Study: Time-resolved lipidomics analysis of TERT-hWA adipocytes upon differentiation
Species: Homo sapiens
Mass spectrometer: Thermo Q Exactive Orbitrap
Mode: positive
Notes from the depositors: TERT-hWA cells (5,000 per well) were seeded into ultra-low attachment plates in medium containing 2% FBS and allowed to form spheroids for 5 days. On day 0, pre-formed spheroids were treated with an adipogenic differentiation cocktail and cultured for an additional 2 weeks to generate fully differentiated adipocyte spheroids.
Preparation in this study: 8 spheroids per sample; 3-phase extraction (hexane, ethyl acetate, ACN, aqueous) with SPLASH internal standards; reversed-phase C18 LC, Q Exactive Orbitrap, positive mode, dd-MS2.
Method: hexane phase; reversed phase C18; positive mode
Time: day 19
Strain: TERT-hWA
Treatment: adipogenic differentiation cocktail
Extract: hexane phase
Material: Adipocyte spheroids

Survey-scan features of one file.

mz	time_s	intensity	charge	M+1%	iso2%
389.254	1371	5.1e4	-	-	-
389.346	1371	5.0e4	-	-	-
304.176	1371	3.9e4	-	-	-
429.319	1374	6.2e4	-	-	-
672.778	1374	4.3e4	-	-	-
335.256	1374	4.3e4	-	-	-
958.881	1377	2.7e5	1	64	27
963.837	1377	1.7e5	1	63	-
866.819	1377	7.1e4	-	-	-
332.332	1377	4.5e4	-	-	-
841.763	1379	7.4e4	-	-	-
258.170	1379	5.0e4	-	-	-
268.199	1379	5.0e4	-	-	-
341.267	1382	4.4e4	-	-	-
310.913	1385	5.4e4	-	-	-
277.178	1385	4.6e4	-	-	-
953.795	1388	1.1e5	1	57	-
604.791	1388	6.1e4	-	-	-
317.115	1396	1.6e5	-	-	-
497.832	1396	4.5e4	-	-	-
351.100	1399	1.5e5	-	-	-
327.178	1399	5.1e4	-	-	-
304.300	1399	4.3e4	-	-	-
682.807	1401	1.1e5	-	-	-
274.165	1401	4.8e4	-	-	-
317.305	1401	4.7e4	-	-	-
321.241	1401	4.7e4	-	-	-
773.275	1401	4.6e4	-	-	-
516.427	1401	4.3e4	-	-	-
560.522	1404	5.7e4	-	-	-
316.212	1404	4.5e4	-	-	-
490.870	1407	1.5e5	-	-	-
321.206	1407	4.6e4	-	-	-
317.194	1407	4.2e4	-	-	-
576.536	1409	1.9e5	1	44	-
276.217	1409	5.4e4	-	-	-
283.176	1409	4.9e4	-	-	-
323.147	1409	4.0e4	-	-	-
927.779	1412	9.7e4	-	-	-
570.437	1418	2.0e5	-	-	-
287.962	1418	5.3e4	-	-	-
281.136	1418	4.3e4	-	-	-
286.202	1418	4.2e4	-	-	-
352.234	1423	4.8e4	-	-	-
384.347	1423	4.8e4	-	-	-
986.913	1426	1.2e5	1	68	-
991.868	1426	8.6e4	1	71	-
274.202	1426	5.6e4	-	-	-
260.150	1426	4.6e4	-	-	-
462.147	1429	7.7e4	-	-	-
267.232	1429	5.0e4	-	-	-
751.563	1429	4.4e4	-	-	-
880.833	1431	2.8e5	1	64	-
885.789	1431	1.8e5	1	59	-
291.194	1431	5.3e4	-	-	-
298.246	1431	4.8e4	-	-	-
497.831	1431	4.0e4	-	-	-
330.170	1434	4.6e4	-	-	-
773.275	1437	4.3e4	-	-	-
965.852	1439	2.9e5	1	67	22
981.826	1439	6.3e4	-	-	-
258.170	1439	4.5e4	-	-	-
394.302	1442	6.8e4	-	-	-
308.941	1442	5.1e4	-	-	-
311.221	1442	4.7e4	-	-	-
309.168	1442	4.0e4	-	-	-
538.800	1445	6.8e4	-	-	-
304.300	1445	4.9e4	-	-	-
255.121	1445	4.7e4	-	-	-
555.467	1445	3.8e4	-	-	-
352.234	1447	4.9e4	-	-	-
666.688	1447	4.8e4	-	-	-
268.199	1447	4.7e4	-	-	-
538.145	1447	4.4e4	-	-	-
297.169	1447	3.9e4	-	-	-
371.163	1453	5.2e4	-	-	-
316.212	1453	5.0e4	-	-	-
335.256	1453	4.3e4	-	-	-
520.437	1453	4.0e4	-	-	-
372.137	1453	3.7e4	-	-	-
264.929	1455	5.1e4	-	-	-
701.256	1455	4.7e4	-	-	-
334.186	1458	4.8e4	-	-	-
281.211	1458	4.3e4	-	-	-
457.278	1461	1.4e5	-	-	-
289.141	1461	4.8e4	-	-	-
311.184	1461	4.2e4	-	-	-
330.264	1461	3.9e4	-	-	-
939.836	1463	2.1e5	1	63	-
277.911	1463	4.7e4	-	-	-
271.033	1469	6.6e4	-	-	-
308.207	1469	4.9e4	-	-	-
356.389	1469	4.7e4	-	-	-
327.179	1471	4.7e4	-	-	-
413.324	1474	4.6e4	-	-	-
680.867	1474	4.6e4	-	-	-
341.930	1474	4.2e4	-	-	-
585.376	1474	4.1e4	-	-	-
336.202	1474	3.7e4	-	-	-
385.776	1477	7.0e4	-	-	-
752.791	1480	5.0e4	-	-	-
309.168	1480	3.9e4	-	-	-
355.289	1482	4.6e4	-	-	-
736.544	1485	4.3e4	-	-	-
810.752	1485	4.0e4	-	-	-
908.866	1488	8.8e4	1	63	-
993.883	1488	6.8e4	-	-	-
988.928	1490	7.8e4	-	-	-
773.275	1490	5.0e4	-	-	-
699.797	1490	4.8e4	-	-	-
328.248	1490	4.8e4	-	-	-
326.342	1490	4.5e4	-	-	-
298.246	1490	4.5e4	-	-	-
320.243	1490	4.4e4	-	-	-
702.537	1490	4.1e4	-	-	-
820.779	1490	4.1e4	-	-	-
309.131	1490	3.6e4	-	-	-
497.831	1493	4.3e4	-	-	-
297.131	1495	4.4e4	-	-	-
378.213	1495	4.0e4	-	-	-
553.198	1495	3.8e4	-	-	-
386.152	1501	9.2e4	-	-	-
325.221	1501	4.7e4	-	-	-
555.466	1501	4.6e4	-	-	-
283.176	1501	4.4e4	-	-	-
295.116	1503	3.9e4	-	-	-
256.080	1506	4.5e4	-	-	-
476.419	1506	4.3e4	-	-	-
384.347	1506	4.1e4	-	-	-
488.395	1509	4.5e4	-	-	-
457.350	1509	4.1e4	-	-	-
641.839	1511	8.2e4	-	-	-
504.849	1511	5.9e4	-	-	-
751.563	1511	5.4e4	-	-	-
332.331	1511	4.8e4	-	-	-
334.186	1511	4.7e4	-	-	-
962.912	1514	1.7e5	1	67	-
967.868	1514	1.1e5	1	83	-
612.879	1514	6.6e4	-	-	-
385.154	1514	5.7e4	-	-	-
674.775	1517	4.8e4	-	-	-
631.810	1519	4.8e4	-	-	-
339.142	1519	4.7e4	-	-	-
478.927	1519	4.3e4	-	-	-
553.199	1522	4.6e4	-	-	-
524.835	1522	4.2e4	-	-	-
281.211	1522	4.1e4	-	-	-
336.202	1522	4.0e4	-	-	-
422.290	1525	5.4e4	-	-	-
311.184	1525	4.8e4	-	-	-
420.969	1528	7.0e4	-	-	-
680.867	1528	5.1e4	-	-	-
585.450	1530	4.4e4	-	-	-
330.170	1530	4.4e4	-	-	-
585.376	1530	4.2e4	-	-	-
371.885	1533	5.4e4	-	-	-
278.269	1533	4.4e4	-	-	-
672.778	1533	4.4e4	-	-	-
571.436	1536	5.4e4	-	-	-
297.131	1536	5.1e4	-	-	-
832.242	1536	4.8e4	-	-	-
823.759	1536	4.3e4	-	-	-
369.189	1538	5.5e4	-	-	-
507.860	1538	3.9e4	-	-	-
283.116	1541	5.0e4	-	-	-
541.451	1544	5.5e4	-	-	-
406.786	1544	5.1e4	-	-	-
322.223	1544	5.1e4	-	-	-
666.688	1544	4.8e4	-	-	-
701.256	1544	4.5e4	-	-	-
332.332	1544	4.2e4	-	-	-
307.225	1544	3.9e4	-	-	-
268.176	1546	6.2e4	-	-	-
258.170	1546	5.2e4	-	-	-
368.265	1546	4.9e4	-	-	-
311.220	1546	4.6e4	-	-	-
377.269	1546	4.5e4	-	-	-
702.537	1546	4.2e4	-	-	-
402.358	1552	4.4e4	-	-	-
371.102	1552	4.4e4	-	-	-
485.360	1552	4.1e4	-	-	-
335.256	1554	5.6e4	-	-	-
295.116	1554	4.7e4	-	-	-
470.334	1554	4.4e4	-	-	-
369.298	1554	4.0e4	-	-	-
422.290	1557	4.7e4	-	-	-
309.131	1560	4.8e4	-	-	-
323.147	1560	4.7e4	-	-	-
330.264	1560	3.8e4	-	-	-
560.522	1562	5.3e4	-	-	-
263.685	1565	5.5e4	-	-	-
454.293	1565	5.3e4	-	-	-
277.216	1565	4.4e4	-	-	-
266.196	1565	4.3e4	-	-	-
555.177	1565	3.7e4	-	-	-
384.347	1568	4.8e4	-	-	-
368.425	1568	4.6e4	-	-	-
256.080	1568	4.4e4	-	-	-
488.395	1568	4.2e4	-	-	-
708.513	1570	4.5e4	-	-	-
